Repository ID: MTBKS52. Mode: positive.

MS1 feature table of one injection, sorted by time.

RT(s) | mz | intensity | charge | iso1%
288 | 112.023 | 2.0e1 | - | -
288 | 171.997 | 1.6e1 | - | -
288 | 169.977 | 1.3e1 | - | -
289 | 111.024 | 4.1e1 | - | -
289 | 652.379 | 7.1e0 | - | -
291 | 147.045 | 3.7e1 | - | -
291 | 828.601 | 1.4e1 | - | -
291 | 100.516 | 1.0e1 | - | -
292 | 815.137 | 3.1e1 | - | -
292 | 828.114 | 2.8e1 | - | -
292 | 178.054 | 1.1e1 | - | -
292 | 293.980 | 6.1e0 | - | -
292 | 495.103 | 4.0e1 | - | -
292 | 1293.230 | 1.0e1 | - | -
292 | 1224.639 | 6.3e0 | - | -
293 | 413.044 | 3.6e1 | 1 | 44
293 | 1594.204 | 3.2e1 | 1 | 106
294 | 100.514 | 1.1e1 | - | -
294 | 624.222 | 1.1e1 | - | -
294 | 156.971 | 1.3e1 | - | -
295 | 706.295 | 7.1e0 | - | -
295 | 116.987 | 6.9e0 | - | -
295 | 463.101 | 1.6e1 | - | -
295 | 114.971 | 1.2e1 | - | -
296 | 158.005 | 3.8e1 | - | -
296 | 115.971 | 1.8e1 | - | -
296 | 159.968 | 1.2e1 | - | -
296 | 111.022 | 3.4e1 | - | -
297 | 149.957 | 7.1e0 | - | -
297 | 113.024 | 7.1e0 | - | -
297 | 102.096 | 7.1e0 | - | -
298 | 143.048 | 8.7e0 | - | -
298 | 177.053 | 8.9e0 | - | -
299 | 182.191 | 4.9e1 | - | -
299 | 139.983 | 1.1e1 | - | -
299 | 325.093 | 1.0e1 | - | -
299 | 154.995 | 1.8e1 | - | -
299 | 831.189 | 7.1e0 | - | -
300 | 594.225 | 2.5e1 | - | -
301 | 112.019 | 1.9e1 | - | -
